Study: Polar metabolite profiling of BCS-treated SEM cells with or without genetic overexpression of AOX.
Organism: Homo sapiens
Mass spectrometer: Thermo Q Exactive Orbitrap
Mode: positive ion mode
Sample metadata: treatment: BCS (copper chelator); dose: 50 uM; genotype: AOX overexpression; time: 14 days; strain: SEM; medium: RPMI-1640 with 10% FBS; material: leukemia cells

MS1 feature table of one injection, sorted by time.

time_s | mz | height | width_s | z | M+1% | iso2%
1108 | 472.784 | 8.0e4 | 6 | - | - | -
1108 | 534.760 | 7.5e4 | 9 | - | - | -
1108 | 616.700 | 7.4e4 | 5 | - | - | -
1108 | 240.886 | 5.9e4 | 11 | - | - | -
1108 | 328.864 | 5.6e4 | 12 | - | - | -
1108 | 632.675 | 5.5e4 | 8 | - | - | -
1108 | 662.728 | 3.5e4 | 9 | - | - | -
1108 | 414.818 | 3.2e4 | 11 | - | - | -
1109 | 322.830 | 4.9e5 | 11 | - | - | -
1109 | 388.802 | 2.6e5 | 11 | - | - | -
1109 | 444.768 | 1.3e5 | 9 | - | - | -
1109 | 510.740 | 1.2e5 | 9 | - | - | -
1109 | 202.892 | 1.2e5 | 14 | - | - | -
1109 | 366.820 | 1.2e5 | 12 | - | - | -
1109 | 80.954 | 1.2e5 | 17 | - | - | -
1109 | 324.828 | 9.7e4 | 12 | - | - | -
1109 | 144.933 | 7.2e4 | 11 | - | - | -
1109 | 144.922 | 6.9e4 | 8 | - | - | -
1109 | 244.883 | 5.8e4 | 11 | - | - | -
1109 | 512.803 | 5.7e4 | 9 | - | - | -
1109 | 196.938 | 5.1e4 | 11 | - | - | -
1109 | 550.735 | 4.9e4 | 8 | - | - | -
1109 | 390.799 | 4.8e4 | 8 | - | - | -
1109 | 634.737 | 4.5e4 | 8 | - | - | -
1109 | 574.801 | 4.0e4 | 8 | - | - | -
1109 | 412.845 | 3.6e4 | 9 | - | - | -
1109 | 430.792 | 3.4e4 | 9 | - | - | -
1109 | 534.785 | 3.3e4 | 8 | - | - | -
1109 | 198.149 | 3.2e4 | 95 | - | - | -
1111 | 526.715 | 1.0e5 | 11 | - | - | -
1111 | 466.776 | 7.1e4 | 9 | - | - | -
1111 | 488.759 | 6.2e4 | 8 | - | - | -
1111 | 156.945 | 5.7e4 | 14 | - | - | -
1111 | 175.090 | 5.1e4 | 109 | - | - | -
1111 | 406.773 | 5.1e4 | 9 | - | - | -
1111 | 164.897 | 4.9e4 | 17 | - | - | -
1111 | 648.651 | 4.6e4 | 15 | - | - | -
1111 | 566.704 | 4.1e4 | 6 | - | - | -
1111 | 462.741 | 4.0e4 | 11 | - | - | -
1112 | 338.804 | 3.4e5 | 14 | - | - | -
1112 | 404.775 | 1.9e5 | 11 | - | - | -
1112 | 420.750 | 1.6e5 | 25 | - | - | -
1112 | 382.794 | 1.6e5 | 14 | - | - | -
1112 | 542.690 | 9.9e4 | 11 | - | - | -
1112 | 340.802 | 9.5e4 | 14 | - | - | -
1112 | 460.743 | 8.8e4 | 12 | - | - | -
1112 | 482.750 | 7.8e4 | 26 | - | - | -
1112 | 344.838 | 7.5e4 | 11 | - | - | -
1112 | 160.908 | 6.9e4 | 8 | - | - | -
1112 | 504.733 | 6.9e4 | 11 | - | - | -
1112 | 444.794 | 6.1e4 | 14 | - | - | -
1112 | 528.777 | 5.5e4 | 9 | - | - | -
1112 | 644.704 | 5.4e4 | 23 | - | - | -
1112 | 566.730 | 4.9e4 | 9 | - | - | -
1112 | 384.792 | 4.4e4 | 14 | - | - | -
1112 | 628.729 | 4.2e4 | 11 | - | - | -
1112 | 666.687 | 4.0e4 | 25 | - | - | -
1112 | 528.713 | 3.7e4 | 6 | - | - | -
1112 | 544.687 | 3.7e4 | 8 | - | - | -
1112 | 590.776 | 3.7e4 | 8 | - | - | -
1112 | 243.980 | 3.1e4 | 17 | - | - | -
1114 | 284.837 | 2.2e5 | 12 | - | - | -
1114 | 158.165 | 7.2e4 | 110 | - | - | -
1114 | 169.122 | 6.1e4 | 104 | - | - | -
1114 | 429.238 | 5.6e4 | 25 | - | - | -
1114 | 87.044 | 3.4e4 | 100 | - | - | -
1114 | 238.891 | 3.2e4 | 34 | - | - | -
1114 | 236.112 | 3.2e4 | 95 | - | - | -
1115 | 260.857 | 1.5e5 | 19 | - | - | -
1115 | 250.050 | 1.5e5 | 36 | - | - | -
1115 | 218.865 | 1.4e5 | 17 | - | - | -
1115 | 476.716 | 6.8e4 | 23 | - | - | -
1115 | 422.748 | 5.2e4 | 26 | - | - | -
1115 | 606.751 | 5.0e4 | 25 | - | - | -
1115 | 478.714 | 4.2e4 | 23 | - | - | -
1115 | 584.703 | 3.7e4 | 12 | - | - | -
1117 | 96.928 | 4.7e5 | 17 | - | - | -
1117 | 354.778 | 2.8e5 | 22 | - | - | -
1117 | 300.810 | 2.6e5 | 23 | - | - | -
1117 | 398.767 | 1.5e5 | 22 | - | - | -
1117 | 180.871 | 1.1e5 | 17 | - | - | -
1117 | 498.725 | 7.9e4 | 20 | - | - | -
1117 | 520.708 | 6.6e4 | 23 | - | - | -
1117 | 400.765 | 6.0e4 | 22 | - | - | -
1117 | 582.705 | 5.3e4 | 22 | - | - | -
1117 | 378.784 | 5.0e4 | 16 | - | - | -
1117 | 492.690 | 4.9e4 | 19 | - | - | -
1117 | 560.658 | 4.7e4 | 20 | - | - | -
1117 | 782.612 | 4.6e4 | 22 | - | - | -
1117 | 620.659 | 4.5e4 | 23 | - | - | -
1117 | 662.677 | 4.1e4 | 16 | - | - | -
1117 | 744.660 | 3.8e4 | 23 | - | - | -
1117 | 624.719 | 3.3e4 | 16 | - | - | -
1117 | 462.767 | 3.1e4 | 22 | - | - | -
1119 | 316.784 | 1.6e5 | 14 | - | - | -
1119 | 356.776 | 9.6e4 | 20 | - | - | -
1119 | 234.839 | 8.0e4 | 12 | - | - | -
1119 | 460.768 | 8.0e4 | 23 | - | - | -
1119 | 536.682 | 6.4e4 | 17 | - | - | -
1119 | 278.829 | 6.2e4 | 14 | - | - | -
